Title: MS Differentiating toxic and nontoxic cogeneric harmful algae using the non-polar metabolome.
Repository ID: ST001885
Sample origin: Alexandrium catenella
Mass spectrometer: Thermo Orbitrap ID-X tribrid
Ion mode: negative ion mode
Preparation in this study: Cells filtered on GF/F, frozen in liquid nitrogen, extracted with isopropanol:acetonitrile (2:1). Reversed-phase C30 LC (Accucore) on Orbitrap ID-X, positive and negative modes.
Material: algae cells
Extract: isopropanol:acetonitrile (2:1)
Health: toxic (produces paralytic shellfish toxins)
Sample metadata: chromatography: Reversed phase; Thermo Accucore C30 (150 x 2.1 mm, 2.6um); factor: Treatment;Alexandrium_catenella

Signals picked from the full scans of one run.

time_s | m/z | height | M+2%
325 | 1869.057 | 1.7e5 | 48
325 | 1765.952 | 1.5e5 | -
325 | 1217.702 | 1.0e5 | -
325 | 719.483 | 8.2e4 | -
325 | 691.500 | 7.9e4 | -
326 | 1726.101 | 4.1e5 | 74
326 | 168.836 | 2.0e5 | -
326 | 817.561 | 1.7e5 | -
326 | 923.510 | 1.5e5 | -
326 | 1838.062 | 1.4e5 | 76
326 | 1754.122 | 1.0e5 | -
326 | 1052.528 | 9.2e4 | -
326 | 1157.753 | 8.6e4 | -
326 | 1061.499 | 8.5e4 | -
326 | 1752.116 | 7.6e4 | -
326 | 170.833 | 2.0e5 | -
326 | 1086.505 | 1.7e5 | -
326 | 1908.067 | 1.3e5 | -
326 | 1680.091 | 1.0e5 | 82
327 | 1892.070 | 1.8e5 | -
328 | 1039.517 | 3.4e5 | -
328 | 701.492 | 3.4e5 | 17
328 | 1164.712 | 9.6e4 | -
328 | 1036.535 | 8.6e4 | -
328 | 1045.681 | 2.3e5 | -
328 | 858.595 | 2.2e5 | -
328 | 986.540 | 1.1e5 | -
328 | 463.023 | 8.2e4 | -
328 | 599.013 | 7.9e4 | -
328 | 1051.527 | 7.8e4 | -
329 | 711.520 | 3.3e5 | -
329 | 981.522 | 1.8e5 | -
329 | 1380.021 | 1.1e5 | -
329 | 887.626 | 1.0e5 | -
329 | 1127.481 | 7.8e4 | -
329 | 1618.036 | 1.7e5 | 89
329 | 1406.037 | 1.4e5 | -
329 | 945.648 | 1.3e5 | -
329 | 1031.684 | 1.3e5 | -
329 | 991.631 | 1.2e5 | -
329 | 368.999 | 1.1e5 | -
329 | 1876.039 | 9.1e4 | -
329 | 1071.697 | 9.1e4 | -
329 | 937.549 | 8.8e4 | -
329 | 218.989 | 8.6e4 | -
329 | 995.663 | 7.6e4 | -
330 | 822.519 | 1.6e5 | -
330 | 1046.684 | 1.5e5 | -
330 | 1273.873 | 9.7e4 | -
330 | 627.045 | 8.1e4 | -
330 | 1035.533 | 8.0e4 | -
330 | 633.557 | 3.3e5 | -
331 | 1019.501 | 1.6e5 | -
332 | 212.911 | 1.3e5 | -
332 | 809.579 | 8.6e4 | -
332 | 294.950 | 7.7e4 | -
333 | 355.019 | 1.6e5 | -
333 | 593.082 | 1.1e5 | -
333 | 401.042 | 8.1e4 | -
334 | 771.563 | 2.8e5 | -
334 | 401.005 | 1.0e5 | -
334 | 305.023 | 8.8e4 | -
334 | 351.008 | 8.1e4 | -
335 | 969.551 | 2.0e5 | -
335 | 369.035 | 9.3e4 | -
335 | 241.011 | 1.1e5 | -
335 | 316.948 | 8.5e4 | -
335 | 433.012 | 8.3e4 | -
336 | 789.565 | 2.3e5 | -
336 | 696.471 | 1.7e5 | -
336 | 759.488 | 9.9e4 | -
336 | 691.500 | 3.1e5 | -
336 | 345.104 | 2.2e5 | -
336 | 955.533 | 1.1e5 | -
337 | 299.099 | 4.1e5 | -
337 | 628.484 | 3.1e5 | -
337 | 797.579 | 1.6e5 | -
337 | 1153.942 | 1.1e5 | -
337 | 645.495 | 9.6e4 | -
338 | 787.594 | 2.9e5 | 18
338 | 988.710 | 8.7e4 | -
338 | 1179.958 | 2.6e5 | 32
338 | 1302.813 | 1.3e5 | -
338 | 1178.961 | 7.8e4 | -
338 | 677.572 | 7.7e4 | -
339 | 1059.715 | 1.7e5 | -
339 | 1018.513 | 1.7e5 | -
339 | 722.487 | 1.3e5 | -
339 | 447.027 | 7.6e4 | -
339 | 805.620 | 2.8e5 | -
339 | 516.476 | 1.9e5 | -
339 | 795.563 | 1.7e5 | -
339 | 1088.664 | 1.6e5 | -
339 | 397.889 | 1.3e5 | -
339 | 1121.694 | 9.2e4 | -
339 | 1085.731 | 9.1e4 | -
339 | 702.498 | 8.8e4 | -
339 | 821.579 | 8.0e4 | -
340 | 1045.679 | 2.9e5 | -
340 | 703.494 | 1.1e5 | -
340 | 985.699 | 1.0e5 | -
340 | 942.660 | 1.0e5 | -
340 | 601.460 | 7.8e4 | -
340 | 987.561 | 7.7e4 | -
340 | 293.176 | 4.3e5 | -
340 | 611.489 | 3.2e5 | -
340 | 495.443 | 3.1e5 | -
340 | 1231.973 | 2.6e5 | 40
340 | 1204.977 | 2.4e5 | -
340 | 970.563 | 2.1e5 | -
340 | 945.650 | 2.1e5 | -
340 | 981.524 | 2.1e5 | -
340 | 1015.689 | 1.2e5 | 78
340 | 1032.687 | 1.1e5 | -
340 | 1230.976 | 8.9e4 | -
340 | 681.531 | 8.3e4 | -
341 | 1007.006 | 3.9e5 | 14
341 | 745.578 | 2.4e5 | -
341 | 993.560 | 1.6e5 | -
341 | 975.944 | 1.5e5 | -
341 | 691.515 | 1.1e5 | -
341 | 949.678 | 1.1e5 | -
341 | 983.684 | 9.9e4 | -
341 | 1054.577 | 8.2e4 | -
341 | 479.091 | 7.9e4 | -
341 | 593.487 | 2.9e5 | -
341 | 517.469 | 1.9e5 | -
341 | 1018.530 | 1.8e5 | -
341 | 1161.820 | 1.5e5 | -
341 | 565.047 | 8.8e4 | -
341 | 1055.579 | 8.7e4 | -
341 | 975.694 | 7.9e4 | -
342 | 248.961 | 3.9e5 | -
342 | 971.666 | 2.6e5 | -
342 | 542.492 | 1.5e5 | -
342 | 387.026 | 1.3e5 | -
342 | 1086.784 | 1.0e5 | -
342 | 590.408 | 9.8e4 | -
342 | 1032.019 | 9.7e4 | -
342 | 213.015 | 9.6e4 | -
342 | 467.014 | 8.3e4 | -
342 | 659.487 | 7.8e4 | -
343 | 1247.310 | 4.3e5 | 106
343 | 565.405 | 3.4e5 | -
343 | 595.541 | 1.7e5 | -
343 | 949.498 | 1.1e5 | -
343 | 1113.654 | 1.0e5 | -
343 | 547.399 | 1.0e5 | -
343 | 497.025 | 9.7e4 | -
343 | 351.008 | 9.0e4 | -
343 | 445.012 | 8.9e4 | -
343 | 1490.057 | 8.3e4 | -
343 | 591.404 | 2.0e5 | -
343 | 194.989 | 7.9e4 | -
343 | 595.021 | 7.8e4 | -
344 | 159.975 | 2.0e5 | -
344 | 769.474 | 9.0e4 | -
344 | 972.716 | 8.1e4 | -
344 | 1091.707 | 7.7e4 | -
345 | 848.348 | 4.5e5 | -
345 | 1832.052 | 2.4e5 | 103
345 | 883.577 | 2.1e5 | -
345 | 1014.725 | 1.2e5 | -
345 | 961.496 | 9.1e4 | -
345 | 1000.529 | 3.2e5 | 28
345 | 1080.557 | 1.8e5 | -
345 | 200.859 | 1.6e5 | -
345 | 1896.084 | 1.1e5 | -
345 | 1116.543 | 1.1e5 | -
346 | 1095.523 | 3.3e5 | -
346 | 1898.088 | 2.0e5 | -
346 | 173.436 | 1.8e5 | -
346 | 843.612 | 1.4e5 | -
346 | 1038.546 | 1.4e5 | -
346 | 1027.530 | 1.2e5 | -
346 | 929.568 | 1.2e5 | -
346 | 1990.068 | 1.2e5 | -
346 | 1147.547 | 1.1e5 | -
346 | 1231.718 | 9.1e4 | -
346 | 937.534 | 8.4e4 | -
346 | 1015.729 | 9.4e4 | -
346 | 1673.917 | 9.1e4 | -
346 | 974.819 | 9.0e4 | -
346 | 992.375 | 8.4e4 | -
347 | 1119.515 | 3.7e5 | 29
347 | 1046.682 | 2.1e5 | -
347 | 212.911 | 1.6e5 | -
347 | 910.596 | 1.4e5 | -
347 | 1083.466 | 1.2e5 | -
347 | 1071.520 | 1.1e5 | -
347 | 1197.543 | 1.0e5 | -
347 | 1180.556 | 8.8e4 | -
347 | 1780.148 | 8.4e4 | -
347 | 993.391 | 8.4e4 | -
347 | 805.030 | 7.7e4 | -
347 | 1897.086 | 2.2e5 | -
347 | 1133.531 | 1.7e5 | 28
347 | 1115.540 | 1.3e5 | -
347 | 1057.504 | 1.2e5 | -
347 | 1102.525 | 1.1e5 | -
347 | 280.984 | 8.1e4 | -
347 | 1066.542 | 8.0e4 | -
348 | 1083.534 | 1.4e5 | -
348 | 1237.642 | 1.1e5 | -
348 | 1041.499 | 9.3e4 | -
348 | 327.233 | 7.8e4 | -
349 | 909.593 | 2.8e5 | -
349 | 969.525 | 2.7e5 | 31
349 | 955.583 | 2.2e5 | -
349 | 173.435 | 1.7e5 | -
349 | 931.668 | 1.2e5 | -
349 | 1907.053 | 7.7e4 | -
349 | 724.519 | 1.4e5 | -
349 | 1179.553 | 1.1e5 | -
349 | 1187.503 | 1.1e5 | -
350 | 825.605 | 2.4e5 | -
350 | 678.529 | 1.6e5 | -
351 | 697.048 | 7.9e4 | -
351 | 749.499 | 3.0e5 | -
352 | 967.509 | 3.2e5 | -
352 | 801.574 | 1.3e5 | -
352 | 1020.676 | 1.2e5 | -
352 | 921.503 | 1.9e5 | -
352 | 987.561 | 9.1e4 | -
353 | 681.512 | 4.5e5 | -
353 | 1662.874 | 1.3e5 | 65
353 | 680.515 | 9.9e4 | -
353 | 953.529 | 8.6e4 | -
354 | 159.975 | 3.9e5 | -
354 | 1045.679 | 2.3e5 | -
354 | 551.517 | 1.2e5 | -
354 | 1086.518 | 1.2e5 | -
354 | 226.995 | 9.8e4 | -
354 | 1013.550 | 8.2e4 | -
354 | 836.313 | 7.9e4 | -
354 | 1021.530 | 2.8e5 | -
354 | 843.584 | 1.2e5 | -
354 | 384.935 | 9.6e4 | -
354 | 972.669 | 8.3e4 | -
354 | 1022.682 | 7.6e4 | -
354 | 997.678 | 7.6e4 | -
355 | 999.697 | 2.1e5 | -
355 | 156.981 | 1.6e5 | -
355 | 1025.713 | 1.1e5 | -
355 | 316.948 | 9.4e4 | -
355 | 1015.689 | 8.1e4 | -
355 | 204.989 | 1.5e5 | -
355 | 397.889 | 1.0e5 | -
355 | 1013.731 | 9.7e4 | -
355 | 401.005 | 8.4e4 | -
356 | 1100.799 | 1.2e5 | -
356 | 449.023 | 9.4e4 | -
356 | 869.600 | 8.4e4 | -
356 | 485.005 | 7.8e4 | -
356 | 1346.750 | 4.5e5 | 30
356 | 811.594 | 2.1e5 | -
356 | 1368.731 | 2.1e5 | 40
356 | 883.523 | 1.7e5 | -
356 | 707.527 | 1.6e5 | -
356 | 672.870 | 7.7e4 | -
357 | 998.558 | 2.2e5 | -
357 | 509.459 | 2.2e5 | -
357 | 1000.700 | 1.3e5 | -
357 | 1027.566 | 1.0e5 | -
357 | 383.014 | 9.9e4 | -
357 | 220.984 | 8.9e4 | -
357 | 1382.750 | 8.2e4 | -
359 | 997.555 | 2.8e5 | -
359 | 262.995 | 9.3e4 | -
359 | 973.680 | 8.6e4 | -
359 | 370.994 | 8.4e4 | -
359 | 497.025 | 8.1e4 | -
359 | 397.010 | 8.0e4 | -
359 | 977.490 | 7.8e4 | -
359 | 549.018 | 7.6e4 | -
359 | 1071.682 | 1.5e5 | -
359 | 510.462 | 8.9e4 | -
359 | 735.578 | 8.4e4 | -
359 | 244.986 | 8.1e4 | -
360 | 218.989 | 8.5e4 | -
360 | 373.010 | 2.2e5 | -
360 | 308.998 | 1.6e5 | -
360 | 368.999 | 1.0e5 | -
361 | 192.989 | 1.4e5 | -
361 | 337.029 | 1.1e5 | -
361 | 611.033 | 7.6e4 | -
361 | 667.515 | 2.4e5 | -
361 | 831.636 | 1.0e5 | -
361 | 1000.574 | 8.6e4 | -
361 | 415.021 | 8.4e4 | -
362 | 469.030 | 1.2e5 | -
362 | 593.082 | 1.2e5 | -
362 | 1043.684 | 8.7e4 | -
362 | 565.011 | 8.0e4 | -
362 | 1192.743 | 1.5e5 | -
362 | 351.008 | 9.2e4 | -
363 | 341.145 | 1.3e5 | -
364 | 194.989 | 9.8e4 | -
364 | 326.988 | 7.9e4 | -
364 | 1033.609 | 1.0e5 | -
364 | 563.032 | 7.7e4 | -
365 | 248.961 | 3.9e5 | -
365 | 345.104 | 2.5e5 | -
365 | 1191.740 | 1.8e5 | -
365 | 283.001 | 1.1e5 | -
365 | 262.995 | 8.0e4 | -
365 | 386.989 | 8.0e4 | -
365 | 625.049 | 7.8e4 | -
365 | 351.008 | 7.8e4 | -
365 | 341.004 | 1.8e5 | -
365 | 1060.627 | 1.4e5 | -
365 | 936.621 | 1.1e5 | -
365 | 368.999 | 1.0e5 | -
365 | 1147.713 | 7.9e4 | -
366 | 777.565 | 1.3e5 | -
366 | 483.045 | 7.9e4 | -
366 | 920.634 | 2.1e5 | -
366 | 401.005 | 9.3e4 | -
367 | 694.534 | 2.7e5 | -
367 | 935.618 | 1.3e5 | -
368 | 919.631 | 3.4e5 | -
368 | 602.528 | 1.9e5 | 30
368 | 719.547 | 1.8e5 | -
369 | 1018.513 | 7.7e4 | -
369 | 681.512 | 9.4e4 | -
369 | 1312.941 | 9.1e4 | -
369 | 1045.679 | 8.3e4 | -
370 | 749.499 | 8.4e4 | -
370 | 1499.867 | 9.0e4 | -
371 | 995.577 | 3.7e5 | 21
371 | 599.528 | 1.7e5 | 39
371 | 1061.631 | 9.6e4 | -
371 | 1259.749 | 9.3e4 | -
371 | 1483.872 | 7.8e4 | -
371 | 1576.131 | 3.0e5 | 92
371 | 724.538 | 2.5e5 | -
371 | 1147.547 | 2.0e5 | 33
371 | 1059.624 | 1.8e5 | -
371 | 1143.571 | 1.6e5 | -
371 | 1265.672 | 1.5e5 | 39
371 | 698.380 | 1.2e5 | -
371 | 1161.562 | 1.1e5 | -
371 | 1123.554 | 1.0e5 | -
371 | 1912.220 | 1.0e5 | -
371 | 170.833 | 9.6e4 | -
371 | 1066.577 | 9.5e4 | -
371 | 775.515 | 9.4e4 | -
371 | 1225.575 | 8.6e4 | -
371 | 531.027 | 7.6e4 | -
372 | 1001.543 | 3.5e5 | 39
372 | 1418.748 | 2.3e5 | 40
372 | 1028.561 | 1.7e5 | -
372 | 1121.698 | 1.5e5 | -
372 | 173.436 | 1.4e5 | -
372 | 1111.565 | 1.1e5 | -
372 | 899.666 | 1.0e5 | -
372 | 935.689 | 1.0e5 | -
372 | 280.985 | 7.7e4 | -
372 | 1108.588 | 1.2e5 | -
372 | 626.547 | 8.2e4 | -
372 | 264.991 | 8.1e4 | -
373 | 925.681 | 1.6e5 | -
373 | 707.527 | 1.1e5 | -
373 | 697.879 | 1.0e5 | -
373 | 873.647 | 9.8e4 | -
373 | 863.641 | 8.8e4 | -
373 | 318.982 | 8.7e4 | -
373 | 883.509 | 8.5e4 | -
373 | 927.550 | 8.3e4 | -
374 | 677.545 | 4.2e5 | -
374 | 417.017 | 1.0e5 | -
374 | 440.998 | 9.8e4 | -
374 | 1097.731 | 8.7e4 | -
374 | 1849.084 | 8.6e4 | 97
374 | 319.002 | 8.2e4 | -
374 | 383.014 | 8.1e4 | -
374 | 254.987 | 7.6e4 | -
374 | 1011.715 | 3.5e5 | -
374 | 1082.713 | 2.3e5 | -
375 | 1302.793 | 1.1e5 | -
375 | 351.008 | 9.3e4 | -
375 | 1321.329 | 4.6e5 | 106
375 | 1266.793 | 3.5e5 | 30
375 | 291.008 | 1.6e5 | -
375 | 803.589 | 1.2e5 | -
375 | 224.996 | 7.8e4 | -
376 | 259.002 | 1.6e5 | -
376 | 1022.692 | 1.0e5 | -
376 | 209.004 | 9.0e4 | -
376 | 408.991 | 8.4e4 | -
376 | 1115.670 | 1.9e5 | 29
376 | 695.547 | 1.2e5 | -
376 | 241.011 | 1.1e5 | -
376 | 368.999 | 8.3e4 | -
377 | 692.340 | 2.0e5 | -
377 | 598.541 | 1.1e5 | -
377 | 273.017 | 1.1e5 | -
377 | 262.995 | 8.2e4 | -
378 | 996.676 | 2.9e5 | 23
378 | 1268.863 | 7.7e4 | -
